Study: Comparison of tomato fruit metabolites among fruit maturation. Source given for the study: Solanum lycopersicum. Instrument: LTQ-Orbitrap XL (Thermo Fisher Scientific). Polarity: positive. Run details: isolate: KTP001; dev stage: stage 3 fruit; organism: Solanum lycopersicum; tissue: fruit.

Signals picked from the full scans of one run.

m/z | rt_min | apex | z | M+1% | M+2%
199.157 | 0.97 | 1.0e5 | - | - | -
139.003 | 0.97 | 9.6e4 | - | - | -
123.047 | 0.97 | 9.5e4 | - | - | -
307.043 | 0.97 | 7.7e4 | - | - | -
198.382 | 0.97 | 7.1e4 | - | - | -
578.496 | 0.97 | 7.0e4 | - | - | -
385.061 | 0.97 | 6.4e4 | - | - | -
223.118 | 0.97 | 5.7e4 | - | - | -
190.018 | 0.97 | 5.4e4 | - | - | -
199.145 | 0.97 | 4.9e4 | - | - | -
498.929 | 0.99 | 1.7e5 | - | - | -
524.197 | 0.99 | 1.5e5 | - | - | -
119.049 | 0.99 | 1.1e5 | - | - | -
149.057 | 0.99 | 7.8e4 | - | - | -
143.034 | 0.99 | 6.6e4 | - | - | -
158.081 | 0.99 | 5.5e4 | - | - | -
796.657 | 0.99 | 5.1e4 | - | - | -
575.104 | 0.99 | 4.7e4 | - | - | -
198.391 | 0.99 | 3.8e4 | - | - | -
146.081 | 1.01 | 2.9e5 | - | - | -
407.031 | 1.01 | 2.0e5 | - | - | -
690.956 | 1.01 | 1.4e5 | - | - | -
578.540 | 1.01 | 6.1e4 | - | - | -
578.253 | 1.01 | 6.1e4 | - | - | -
653.000 | 1.01 | 5.1e4 | - | - | -
304.150 | 1.01 | 5.0e4 | - | - | -
229.155 | 1.01 | 4.6e4 | - | - | -
148.064 | 1.03 | 1.6e5 | - | - | -
130.054 | 1.03 | 1.3e5 | - | - | -
578.315 | 1.03 | 1.2e5 | - | - | -
803.089 | 1.03 | 9.9e4 | - | - | -
176.092 | 1.03 | 9.9e4 | - | - | -
130.058 | 1.03 | 9.8e4 | - | - | -
131.047 | 1.03 | 9.3e4 | - | - | -
544.136 | 1.03 | 7.0e4 | - | - | -
148.069 | 1.03 | 6.2e4 | - | - | -
362.057 | 1.03 | 4.5e4 | - | - | -
294.118 | 1.03 | 4.5e4 | - | - | -
166.086 | 1.03 | 3.6e4 | - | - | -
395.067 | 1.05 | 2.2e5 | 1 | 13 | -
599.058 | 1.05 | 1.0e5 | - | - | -
130.044 | 1.05 | 7.5e4 | - | - | -
332.074 | 1.05 | 7.1e4 | - | - | -
171.017 | 1.05 | 6.4e4 | - | - | -
148.055 | 1.05 | 6.0e4 | - | - | -
589.087 | 1.05 | 4.2e4 | - | - | -
723.196 | 1.05 | 3.9e4 | - | - | -
669.154 | 1.05 | 3.8e4 | - | - | -
575.130 | 1.07 | 8.3e4 | - | - | -
214.011 | 1.07 | 7.6e4 | - | - | -
557.120 | 1.07 | 6.5e4 | - | - | -
122.537 | 1.07 | 6.0e4 | - | - | -
444.987 | 1.07 | 5.8e4 | - | - | -
117.055 | 1.07 | 3.8e4 | - | - | -
167.022 | 1.07 | 3.6e4 | - | - | -
474.218 | 1.09 | 1.0e5 | 1 | 27 | -
578.053 | 1.09 | 9.5e4 | - | - | -
578.129 | 1.09 | 7.4e4 | - | - | -
259.081 | 1.09 | 4.1e4 | - | - | -
226.011 | 1.10 | 9.9e4 | - | - | -
588.097 | 1.10 | 7.8e4 | - | - | -
307.102 | 1.10 | 4.9e4 | - | - | -
397.064 | 1.10 | 4.0e4 | - | - | -
343.124 | 1.12 | 2.2e5 | 1 | 17 | -
122.096 | 1.12 | 1.1e5 | - | - | -
578.175 | 1.12 | 8.4e4 | - | - | -
578.099 | 1.12 | 8.0e4 | - | - | -
603.072 | 1.12 | 7.6e4 | - | - | -
552.177 | 1.12 | 5.7e4 | - | - | -
578.090 | 1.12 | 5.2e4 | - | - | -
335.074 | 1.12 | 3.7e4 | - | - | -
289.092 | 1.14 | 1.2e5 | - | - | -
327.040 | 1.14 | 1.1e5 | - | - | -
522.203 | 1.14 | 6.2e4 | - | - | -
146.053 | 1.14 | 5.3e4 | - | - | -
607.081 | 1.14 | 4.0e4 | - | - | -
349.025 | 1.14 | 3.4e4 | - | - | -
427.017 | 1.16 | 1.2e5 | - | - | -
148.057 | 1.16 | 6.1e4 | - | - | -
199.180 | 1.16 | 5.3e4 | - | - | -
302.039 | 1.16 | 4.6e4 | - | - | -
578.026 | 1.16 | 4.2e4 | - | - | -
337.062 | 1.16 | 4.2e4 | - | - | -
118.084 | 1.16 | 3.8e4 | - | - | -
327.035 | 1.18 | 6.5e4 | - | - | -
181.071 | 1.18 | 4.1e4 | - | - | -
369.011 | 1.18 | 3.6e4 | - | - | -
185.117 | 1.18 | 3.6e4 | - | - | -
340.124 | 1.20 | 2.1e5 | 1 | 13 | -
578.111 | 1.20 | 7.4e4 | - | - | -
397.056 | 1.20 | 6.0e4 | - | - | -
327.030 | 1.20 | 5.7e4 | - | - | -
810.416 | 1.20 | 5.3e4 | 2 | 63 | -
141.018 | 1.22 | 1.4e5 | - | - | -
325.043 | 1.22 | 7.5e4 | - | - | -
126.055 | 1.22 | 5.7e4 | - | - | -
153.091 | 1.22 | 4.5e4 | - | - | -
177.039 | 1.24 | 3.0e5 | - | - | -
111.044 | 1.24 | 5.8e4 | - | - | -
204.123 | 1.24 | 3.7e4 | - | - | -
